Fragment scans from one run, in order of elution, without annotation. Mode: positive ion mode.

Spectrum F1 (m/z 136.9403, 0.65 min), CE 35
52.2407 [86] | 57.6819 [80] | 60.4589 [78] | 60.5009 [72] | 66.5369 [79] | 69.6127 [90] | 72.3696 [84] | 73.1267 [78] | 75.4370 [85] | 80.2907 [82] | 103.1869 [100] | 104.1308 [86] | 116.0157 [91]

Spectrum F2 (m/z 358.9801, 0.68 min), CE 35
59.9905 [13] | 63.0832 [10] | 79.9390 [10] | 88.0220 [55] | 106.8961 [11] | 112.0752 [9] | 112.8960 [29] | 116.0535 [100] | 143.9392 [10] | 164.2066 [10] | 208.0464 [10] | 251.0958 [10] | 271.0127 [10] | 358.9813 [49]

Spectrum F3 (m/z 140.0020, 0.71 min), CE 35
53.0429 [93] | 57.4874 [87] | 69.0338 [100] | 110.7743 [84]

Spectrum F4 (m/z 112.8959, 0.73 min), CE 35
60.9929 [39] | 104.9743 [34] | 112.8962 [100]

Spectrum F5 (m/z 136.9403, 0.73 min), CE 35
69.0745 [53] | 81.0702 [100] | 87.8785 [63] | 102.1043 [59] | 121.1551 [53] | 127.0419 [54]

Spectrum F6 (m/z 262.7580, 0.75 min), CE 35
59.0494 [14] | 79.9961 [4] | 98.9654 [5] | 112.8963 [100] | 114.8934 [47] | 149.9876 [6] | 150.0065 [6] | 181.0023 [6] | 233.7824 [6]

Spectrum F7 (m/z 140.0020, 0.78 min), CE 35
62.2025 [85] | 64.8438 [92] | 66.1588 [98] | 67.4673 [85] | 73.8994 [93] | 82.8053 [87] | 86.9727 [85] | 90.1814 [99] | 93.2586 [99] | 96.2282 [95] | 97.2070 [94] | 101.3918 [80] | 120.7614 [100]

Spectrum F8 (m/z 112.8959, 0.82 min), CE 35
65.0465 [30] | 74.9098 [27] | 112.8960 [100]

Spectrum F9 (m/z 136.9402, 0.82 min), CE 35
50.0752 [97] | 50.9808 [97] | 81.0702 [100] | 121.1413 [96]

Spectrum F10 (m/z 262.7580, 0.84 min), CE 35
50.0046 [6] | 59.0495 [13] | 60.0526 [7] | 112.8963 [100] | 114.8934 [48] | 171.8124 [5]

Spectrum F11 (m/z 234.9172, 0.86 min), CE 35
53.0088 [27] | 57.0338 [34] | 59.0494 [57] | 77.9421 [26] | 87.9771 [28] | 101.0601 [100] | 136.9406 [76] | 218.2130 [29]

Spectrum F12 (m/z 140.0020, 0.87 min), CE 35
57.5060 [89] | 62.8172 [84] | 69.0338 [100] | 76.1002 [85] | 84.2954 [84] | 90.3315 [84] | 112.1330 [87] | 125.4450 [90] | 130.7074 [97]

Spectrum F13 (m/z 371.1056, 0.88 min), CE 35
129.0556 [6] | 273.1559 [5] | 344.8419 [5] | 371.1068 [100]

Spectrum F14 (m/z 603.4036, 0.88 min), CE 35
59.0608 [100] | 545.3524 [17]

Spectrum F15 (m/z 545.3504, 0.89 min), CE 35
59.0609 [100]

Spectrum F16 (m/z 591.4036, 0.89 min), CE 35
59.0608 [100] | 94.1285 [2] | 255.2346 [2] | 298.8878 [2] | 336.8412 [2] | 533.3505 [3]

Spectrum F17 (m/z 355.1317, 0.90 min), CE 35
50.9905 [71] | 103.0756 [100] | 104.8577 [71] | 110.9890 [63] | 110.9934 [58] | 137.1098 [76] | 206.9753 [70] | 217.7966 [69] | 291.0495 [76] | 294.9231 [70] | 307.8076 [72]

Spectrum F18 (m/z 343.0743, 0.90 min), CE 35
50.9325 [16] | 149.9731 [21] | 149.9921 [24] | 149.9987 [24] | 163.0759 [18] | 210.1319 [16] | 222.9608 [16] | 226.2078 [16] | 262.2265 [14] | 267.0715 [19] | 343.0752 [100]

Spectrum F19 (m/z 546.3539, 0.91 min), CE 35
59.0608 [100] | 60.0641 [5]

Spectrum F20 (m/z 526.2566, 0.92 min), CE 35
71.0858 [10] | 89.1108 [10] | 119.9945 [9] | 167.0318 [8] | 271.3209 [10] | 445.2937 [20] | 446.2975 [58] | 489.7917 [11] | 526.2579 [100]

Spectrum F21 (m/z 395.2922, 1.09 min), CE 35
57.0703 [5] | 58.0737 [2] | 210.1330 [3] | 294.1905 [2] | 295.1935 [3] | 303.1912 [4] | 304.1940 [5] | 377.2647 [28] | 378.2680 [100]

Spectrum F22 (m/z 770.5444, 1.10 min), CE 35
293.1871 [3] | 294.1911 [2] | 302.1877 [4] | 303.1911 [4] | 376.2614 [66] | 377.2647 [100] | 378.2677 [49] | 393.2878 [3] | 394.2914 [5] | 395.2945 [2]

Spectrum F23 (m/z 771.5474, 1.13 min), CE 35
293.1869 [2] | 294.1904 [3] | 302.1875 [3] | 303.1909 [5] | 304.1937 [3] | 376.2609 [48] | 377.2643 [100] | 378.2671 [86] | 379.2698 [32] | 394.2912 [4] | 395.2941 [4]

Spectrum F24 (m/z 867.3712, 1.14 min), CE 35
453.1693 [100]

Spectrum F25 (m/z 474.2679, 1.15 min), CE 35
59.0608 [100] | 60.0577 [2] | 60.0641 [7]

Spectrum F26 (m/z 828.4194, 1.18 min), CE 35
279.9991 [3] | 414.2168 [100]

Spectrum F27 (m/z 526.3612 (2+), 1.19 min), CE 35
81.0704 [4] | 84.0813 [11] | 102.0919 [66] | 123.1174 [11] | 128.1076 [3] | 166.1598 [3] | 184.1703 [4] | 202.1081 [13] | 284.1870 [5] | 334.7287 [4] | 375.7684 [8] | 385.2713 [4] | 467.3498 [5] | 526.3644 [100]

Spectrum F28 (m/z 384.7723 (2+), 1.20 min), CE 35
62.0604 [5] | 81.0703 [10] | 84.0813 [12] | 102.0919 [83] | 123.1174 [17] | 128.1076 [4] | 184.1703 [5] | 202.1081 [17] | 234.1785 [5] | 284.1868 [7] | 334.7290 [5] | 384.7737 [100] | 585.3772 [13] | 586.3801 [4]

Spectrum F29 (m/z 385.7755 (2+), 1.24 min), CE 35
62.0604 [5] | 81.0703 [11] | 84.0812 [12] | 102.0918 [100] | 103.0952 [15] | 123.1173 [16] | 124.1209 [4] | 128.1075 [5] | 202.1080 [14] | 203.1115 [4] | 284.1863 [4] | 385.7766 [29] | 585.3770 [6] | 586.3806 [13]

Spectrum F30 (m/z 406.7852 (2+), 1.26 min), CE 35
59.0606 [7] | 62.0602 [5] | 81.0703 [12] | 84.0813 [15] | 102.0919 [75] | 123.1174 [13] | 128.1074 [5] | 146.1182 [22] | 184.1700 [5] | 202.1085 [9] | 246.1344 [7] | 406.7870 [100] | 629.4058 [10] | 630.4054 [5]

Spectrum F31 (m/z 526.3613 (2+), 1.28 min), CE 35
56.0729 [23] | 85.6079 [21] | 86.2167 [22] | 102.0917 [93] | 102.3761 [27] | 260.3316 [24] | 290.9072 [24] | 357.3171 [21] | 405.5601 [22] | 473.1122 [23] | 526.3629 [100] | 608.5233 [23] | 658.3273 [25] | 663.7743 [22]

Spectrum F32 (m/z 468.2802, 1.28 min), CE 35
50.0154 [53] | 120.0498 [50] | 177.9281 [59] | 184.9770 [57] | 212.2382 [100] | 294.1643 [51] | 388.8442 [59]

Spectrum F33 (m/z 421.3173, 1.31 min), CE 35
53.0056 [10] | 84.0810 [14] | 268.1791 [11] | 376.2609 [100]

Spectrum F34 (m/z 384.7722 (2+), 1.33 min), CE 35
58.0654 [22] | 102.0916 [45] | 114.0918 [15] | 123.1173 [18] | 147.6651 [14] | 173.5325 [24] | 202.1086 [21] | 258.7641 [15] | 282.2798 [18] | 318.1387 [14] | 371.0876 [15] | 384.7739 [100] | 417.1860 [15] | 643.6397 [15]

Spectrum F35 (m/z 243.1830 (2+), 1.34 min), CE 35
62.0604 [13] | 67.0546 [2] | 81.0703 [19] | 84.0812 [10] | 95.0861 [3] | 102.0919 [100] | 103.0952 [5] | 123.1174 [26] | 128.1075 [4] | 193.1392 [3] | 243.1838 [35] | 302.1974 [33] | 303.2006 [5] | 424.3073 [6]

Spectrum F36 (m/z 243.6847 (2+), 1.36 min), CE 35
57.0702 [3] | 58.0655 [3] | 62.0604 [16] | 81.0703 [18] | 84.0812 [12] | 95.0858 [3] | 102.0918 [100] | 103.0951 [6] | 123.1173 [27] | 128.1075 [4] | 243.6855 [12] | 302.1972 [29] | 303.2007 [6] | 424.3078 [5]

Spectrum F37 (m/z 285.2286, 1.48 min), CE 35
59.0608 [100]

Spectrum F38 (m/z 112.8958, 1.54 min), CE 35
63.6284 [64] | 67.8700 [76] | 87.1826 [65] | 112.8962 [100]

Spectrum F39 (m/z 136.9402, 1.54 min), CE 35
81.0703 [100] | 97.8552 [70]

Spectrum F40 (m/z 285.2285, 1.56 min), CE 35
59.0608 [100]

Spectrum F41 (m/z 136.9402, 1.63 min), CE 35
62.0637 [60] | 81.0703 [100] | 128.9359 [65]

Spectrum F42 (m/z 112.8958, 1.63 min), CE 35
58.9633 [44] | 87.9516 [48] | 94.9438 [45] | 112.8962 [100]

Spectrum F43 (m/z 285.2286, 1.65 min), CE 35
59.0608 [100]

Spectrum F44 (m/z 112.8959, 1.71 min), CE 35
59.0416 [38] | 96.9139 [41] | 112.8963 [100]

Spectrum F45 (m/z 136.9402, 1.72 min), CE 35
59.0558 [67] | 59.0623 [59] | 81.0701 [100] | 92.8737 [70] | 116.9342 [61] | 123.0844 [61]

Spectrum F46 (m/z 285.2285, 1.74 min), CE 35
59.0608 [100] | 105.9270 [4] | 222.0909 [4]

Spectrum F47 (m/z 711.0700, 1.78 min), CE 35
71.0375 [14] | 88.0641 [45] | 90.0611 [8] | 177.0442 [75] | 179.0412 [50] | 181.0385 [7] | 230.0475 [8] | 232.0445 [10] | 283.0510 [71] | 285.0480 [100] | 287.0450 [26] | 336.0546 [22] | 338.0514 [39] | 340.0487 [12]

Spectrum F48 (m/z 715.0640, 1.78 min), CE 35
71.0375 [13] | 88.0641 [46] | 90.0612 [23] | 177.0443 [48] | 179.0413 [84] | 181.0383 [33] | 232.0446 [15] | 283.0510 [26] | 285.0482 [100] | 287.0453 [99] | 289.0424 [27] | 338.0515 [28] | 340.0487 [41] | 342.0461 [18]

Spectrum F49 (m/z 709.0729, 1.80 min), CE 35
71.0375 [14] | 88.0641 [40] | 90.0611 [4] | 105.0907 [5] | 177.0442 [78] | 179.0412 [25] | 194.0714 [5] | 230.0476 [10] | 232.0448 [5] | 283.0511 [100] | 285.0481 [65] | 336.0547 [34] | 338.0514 [27] | 391.0536 [5]

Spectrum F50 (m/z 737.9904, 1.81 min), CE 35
91.9669 [61] | 93.9639 [39] | 108.9935 [100] | 110.9906 [68] | 197.9735 [21] | 199.9707 [56] | 201.9677 [38] | 305.9777 [50] | 307.9744 [91] | 309.9719 [44] | 358.9814 [31] | 360.9782 [71] | 362.9754 [59] | 549.4893 [80]

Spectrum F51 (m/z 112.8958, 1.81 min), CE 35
61.0245 [74] | 61.0680 [64] | 64.0710 [62] | 88.9294 [57] | 102.0970 [69] | 112.8961 [100]

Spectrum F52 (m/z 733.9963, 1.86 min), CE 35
91.9669 [57] | 93.9639 [19] | 108.9934 [100] | 110.9906 [35] | 197.9736 [33] | 199.9706 [37] | 252.9740 [16] | 303.9803 [25] | 305.9775 [71] | 307.9746 [40] | 356.9837 [17] | 358.9810 [50] | 360.9782 [45] | 362.9749 [10]

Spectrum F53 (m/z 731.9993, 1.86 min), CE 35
91.9669 [61] | 108.9935 [100] | 110.9906 [20] | 126.0201 [11] | 197.9735 [41] | 199.9707 [36] | 250.9772 [14] | 252.9744 [14] | 303.9803 [45] | 305.9776 [66] | 307.9748 [15] | 356.9837 [29] | 358.9811 [61] | 360.9782 [20]

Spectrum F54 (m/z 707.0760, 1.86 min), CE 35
71.0374 [9] | 88.0641 [28] | 105.0907 [3] | 177.0441 [64] | 194.0704 [4] | 230.0476 [10] | 283.0510 [100] | 336.0545 [37] | 389.0569 [6]

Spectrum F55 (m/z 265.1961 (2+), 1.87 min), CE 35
53.0249 [5] | 62.0605 [19] | 81.0701 [15] | 84.0811 [12] | 102.0919 [100] | 123.1174 [21] | 128.1074 [5] | 145.0500 [14] | 173.5351 [8] | 246.1344 [10] | 265.1972 [59] | 346.2240 [38] | 347.2275 [6] | 468.3344 [9]

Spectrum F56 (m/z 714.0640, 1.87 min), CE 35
71.0375 [17] | 88.0641 [46] | 90.0611 [16] | 177.0442 [53] | 179.0411 [70] | 181.0383 [19] | 283.0508 [35] | 285.0480 [100] | 286.0442 [20] | 287.0450 [74] | 289.0417 [17] | 338.0514 [38] | 339.0488 [14] | 340.0486 [42]

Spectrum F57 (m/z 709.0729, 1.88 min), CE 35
177.0442 [100] | 179.0412 [31] | 283.0511 [23] | 285.0481 [13] | 336.0545 [22] | 338.0516 [20]

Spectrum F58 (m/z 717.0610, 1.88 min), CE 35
71.0375 [14] | 88.0641 [38] | 90.0612 [25] | 177.0442 [32] | 179.0413 [78] | 181.0383 [44] | 285.0482 [62] | 287.0453 [100] | 289.0423 [50] | 338.0516 [14] | 340.0487 [37] | 342.0457 [31] | 575.5057 [27] | 576.5093 [19]

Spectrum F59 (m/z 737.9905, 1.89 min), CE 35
91.9669 [69] | 93.9639 [46] | 108.9935 [100] | 110.9906 [81] | 197.9740 [26] | 199.9709 [57] | 201.9679 [41] | 305.9776 [57] | 307.9748 [96] | 309.9719 [56] | 358.9809 [31] | 360.9784 [71] | 362.9752 [56] | 549.4896 [64]

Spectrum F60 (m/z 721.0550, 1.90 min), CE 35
73.0344 [15] | 88.0641 [31] | 90.0611 [37] | 177.0439 [15] | 179.0412 [66] | 181.0382 [79] | 183.0351 [19] | 285.0476 [20] | 287.0454 [75] | 289.0422 [100] | 291.0393 [37] | 340.0486 [16] | 342.0461 [32] | 344.0431 [30]

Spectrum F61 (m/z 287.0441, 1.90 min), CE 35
56.5529 [46] | 85.2311 [47] | 92.8949 [46] | 104.6110 [53] | 104.9556 [51] | 118.5524 [45] | 144.7898 [46] | 154.7581 [51] | 215.7299 [50] | 226.2171 [100]

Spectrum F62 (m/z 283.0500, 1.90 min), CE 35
57.0844 [76] | 149.9910 [100] | 150.0061 [85]

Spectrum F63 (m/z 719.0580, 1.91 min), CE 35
88.0641 [31] | 90.0611 [36] | 177.0442 [20] | 179.0412 [64] | 181.0383 [55] | 285.0480 [42] | 287.0451 [100] | 289.0422 [79] | 291.0391 [18] | 340.0486 [29] | 342.0454 [32] | 344.0428 [17] | 577.5208 [24] | 578.5247 [15]

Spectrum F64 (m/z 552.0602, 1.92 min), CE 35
71.0373 [23] | 88.0640 [79] | 90.0610 [16] | 177.0440 [87] | 179.0413 [69] | 181.0378 [16] | 283.0509 [62] | 285.0483 [100] | 287.0447 [56] | 336.0539 [19] | 338.0513 [39] | 340.0489 [33] | 391.0523 [13] | 446.0535 [13]

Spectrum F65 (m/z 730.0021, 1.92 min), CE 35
91.9669 [60] | 108.9935 [100] | 109.9773 [6] | 110.9907 [7] | 126.0199 [10] | 197.9735 [47] | 199.9703 [16] | 214.9999 [5] | 250.9769 [19] | 252.9740 [8] | 303.9804 [61] | 305.9776 [46] | 356.9842 [45] | 358.9812 [38]

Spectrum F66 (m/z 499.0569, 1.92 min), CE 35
71.0374 [20] | 88.0640 [100] | 90.0609 [22] | 124.0777 [10] | 177.0441 [47] | 179.0414 [69] | 203.7845 [10] | 208.2144 [10] | 224.0543 [9] | 230.1128 [8] | 272.8629 [11] | 285.0475 [13] | 364.2711 [12]

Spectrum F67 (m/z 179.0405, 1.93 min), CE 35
53.4538 [56] | 57.8276 [56] | 64.4183 [50] | 71.2815 [53] | 82.4758 [48] | 86.4667 [56] | 92.1721 [57] | 109.9137 [52] | 128.2877 [61] | 173.5336 [100]

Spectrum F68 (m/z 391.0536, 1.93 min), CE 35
51.0013 [36] | 88.0641 [47] | 149.0237 [100] | 149.9842 [34] | 149.9923 [55] | 149.9994 [55] | 150.0067 [46] | 159.9855 [35] | 210.7649 [38] | 270.7300 [42]

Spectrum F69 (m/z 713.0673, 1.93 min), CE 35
177.0443 [91] | 179.0414 [100] | 181.0383 [22] | 283.0511 [11] | 285.0482 [27] | 287.0452 [15] | 289.0421 [2] | 336.0547 [9] | 338.0516 [30] | 340.0487 [26] | 342.0461 [5]

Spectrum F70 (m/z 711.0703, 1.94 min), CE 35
71.0375 [15] | 88.0641 [38] | 90.0611 [8] | 177.0442 [76] | 179.0413 [52] | 230.0476 [9] | 232.0446 [9] | 283.0511 [69] | 285.0482 [100] | 287.0452 [26] | 336.0545 [19] | 338.0516 [40] | 340.0486 [15] | 391.0552 [5]

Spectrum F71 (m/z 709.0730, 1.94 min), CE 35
71.0375 [13] | 88.0641 [32] | 105.0907 [3] | 177.0442 [79] | 179.0412 [25] | 194.0707 [4] | 230.0476 [12] | 232.0448 [5] | 283.0511 [100] | 285.0481 [63] | 336.0545 [30] | 338.0515 [28] | 389.0579 [3] | 391.0547 [4]

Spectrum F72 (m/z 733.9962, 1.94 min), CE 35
91.9669 [63] | 93.9640 [15] | 108.9935 [100] | 110.9906 [33] | 197.9737 [32] | 199.9707 [39] | 250.9767 [13] | 252.9742 [19] | 303.9804 [24] | 305.9776 [67] | 307.9747 [43] | 356.9841 [14] | 358.9809 [45] | 360.9780 [49]

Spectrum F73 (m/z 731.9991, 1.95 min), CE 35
91.9669 [70] | 93.9639 [15] | 108.9935 [100] | 110.9905 [20] | 197.9736 [44] | 199.9707 [37] | 250.9773 [12] | 252.9741 [15] | 303.9805 [52] | 305.9776 [69] | 307.9746 [20] | 356.9837 [32] | 358.9810 [66] | 360.9786 [27]

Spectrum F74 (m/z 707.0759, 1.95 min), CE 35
71.0375 [8] | 88.0641 [28] | 105.0907 [2] | 177.0441 [66] | 194.0708 [3] | 230.0475 [11] | 283.0510 [100] | 336.0312 [2] | 336.0544 [37] | 389.0580 [5]

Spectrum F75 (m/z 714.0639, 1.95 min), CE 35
71.0374 [21] | 88.0641 [54] | 90.0612 [13] | 177.0441 [64] | 179.0413 [81] | 181.0382 [22] | 283.0513 [37] | 285.0482 [100] | 286.0438 [16] | 287.0452 [69] | 338.0518 [45] | 339.0488 [19] | 340.0484 [47] | 342.0456 [13]

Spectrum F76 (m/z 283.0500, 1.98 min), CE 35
57.8569 [83] | 63.5879 [84] | 65.3513 [92] | 67.1782 [90] | 87.0454 [89] | 100.3078 [85] | 109.6299 [94] | 114.7310 [100] | 122.5637 [88] | 132.5114 [86] | 152.6671 [85] | 178.6178 [86] | 207.0041 [82]

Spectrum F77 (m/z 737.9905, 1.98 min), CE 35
91.9669 [66] | 93.9639 [46] | 108.9935 [100] | 110.9906 [72] | 197.9737 [23] | 199.9707 [61] | 201.9679 [33] | 305.9775 [54] | 307.9747 [92] | 309.9720 [54] | 358.9809 [27] | 360.9781 [68] | 362.9753 [61] | 549.4905 [38]

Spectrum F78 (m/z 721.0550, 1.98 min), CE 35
88.0641 [31] | 90.0612 [33] | 177.0441 [16] | 179.0414 [58] | 181.0383 [75] | 183.0351 [15] | 234.0419 [12] | 285.0488 [18] | 287.0451 [79] | 289.0422 [100] | 291.0392 [38] | 340.0492 [14] | 342.0458 [34] | 344.0420 [26]

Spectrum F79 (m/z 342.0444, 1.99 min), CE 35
58.4572 [39] | 65.3547 [41] | 65.6792 [41] | 67.0381 [48] | 74.8340 [48] | 75.1239 [52] | 97.0620 [49] | 173.5469 [100] | 260.8463 [46]

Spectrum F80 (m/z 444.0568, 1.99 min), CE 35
60.0705 [12] | 60.9139 [11] | 67.0534 [10] | 71.0373 [37] | 78.0179 [11] | 88.0641 [100] | 90.0612 [13] | 108.0073 [11] | 149.9685 [12] | 149.9758 [14] | 149.9832 [20] | 177.0442 [34] | 179.0409 [26] | 320.0607 [12]

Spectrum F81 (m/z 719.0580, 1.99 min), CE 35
177.0441 [28] | 179.0412 [100] | 181.0383 [88] | 183.0354 [15] | 285.0482 [12] | 287.0452 [26] | 289.0421 [22] | 291.0389 [6] | 338.0512 [6] | 340.0484 [22] | 342.0457 [29] | 344.0425 [13] | 577.5203 [11] | 578.5250 [6]

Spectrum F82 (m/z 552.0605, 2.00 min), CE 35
71.0373 [33] | 88.0640 [71] | 90.0609 [21] | 177.0443 [100] | 179.0412 [78] | 181.0381 [16] | 283.0509 [68] | 285.0480 [100] | 287.0457 [46] | 336.0545 [25] | 338.0519 [60] | 340.0488 [31] | 393.0515 [10] | 446.0581 [11]

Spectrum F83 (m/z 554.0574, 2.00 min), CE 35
71.0373 [23] | 88.0641 [75] | 90.0609 [28] | 177.0442 [70] | 179.0412 [100] | 181.0383 [30] | 283.0510 [21] | 285.0484 [95] | 287.0450 [97] | 289.0427 [29] | 338.0516 [50] | 340.0487 [52] | 342.0453 [20] | 395.0505 [13]

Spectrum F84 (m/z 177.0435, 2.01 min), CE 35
53.0600 [54] | 56.0498 [58] | 63.9901 [51] | 75.0853 [53] | 116.0643 [50] | 128.0709 [100]

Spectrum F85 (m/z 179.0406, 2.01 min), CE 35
53.0192 [82] | 62.0772 [100] | 101.0051 [91] | 144.1748 [86]

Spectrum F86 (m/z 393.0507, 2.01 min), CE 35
57.0702 [6] | 209.1295 [4] | 275.1763 [3] | 292.2029 [3] | 293.1869 [4] | 302.1875 [7] | 376.2610 [100]

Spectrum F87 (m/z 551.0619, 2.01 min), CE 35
71.0374 [24] | 88.0638 [54] | 177.0444 [100] | 179.0412 [53] | 232.0441 [16] | 283.0512 [66] | 285.0479 [93] | 287.0450 [35] | 336.0537 [40] | 338.0519 [57] | 340.0488 [19] | 391.0565 [18] | 393.0517 [15] | 445.4808 [15]

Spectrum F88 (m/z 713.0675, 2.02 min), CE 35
177.0444 [88] | 179.0415 [100] | 181.0383 [23] | 283.0512 [10] | 285.0482 [27] | 287.0453 [15] | 289.0422 [2] | 336.0545 [8] | 338.0516 [30] | 340.0488 [25] | 342.0456 [5]

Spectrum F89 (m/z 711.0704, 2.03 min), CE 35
71.0375 [16] | 88.0641 [35] | 90.0611 [7] | 177.0443 [74] | 179.0413 [51] | 230.0476 [9] | 232.0447 [9] | 283.0511 [69] | 285.0482 [100] | 287.0452 [26] | 336.0546 [21] | 338.0516 [42] | 340.0487 [14] | 391.0551 [4]

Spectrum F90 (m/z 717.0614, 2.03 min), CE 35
71.0375 [14] | 88.0641 [32] | 90.0612 [24] | 177.0443 [31] | 179.0413 [80] | 181.0384 [47] | 232.0446 [10] | 283.0511 [12] | 285.0482 [64] | 287.0453 [100] | 289.0423 [51] | 338.0518 [15] | 340.0488 [36] | 342.0459 [29]

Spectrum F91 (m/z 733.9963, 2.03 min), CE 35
91.9669 [61] | 93.9640 [18] | 108.9935 [100] | 110.9906 [30] | 197.9737 [32] | 199.9708 [42] | 201.9680 [10] | 252.9740 [18] | 303.9806 [25] | 305.9777 [68] | 307.9749 [43] | 356.9843 [11] | 358.9811 [48] | 360.9783 [42]

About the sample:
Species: Vibrio cholerae
MS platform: Thermo Fusion Orbitrap
Run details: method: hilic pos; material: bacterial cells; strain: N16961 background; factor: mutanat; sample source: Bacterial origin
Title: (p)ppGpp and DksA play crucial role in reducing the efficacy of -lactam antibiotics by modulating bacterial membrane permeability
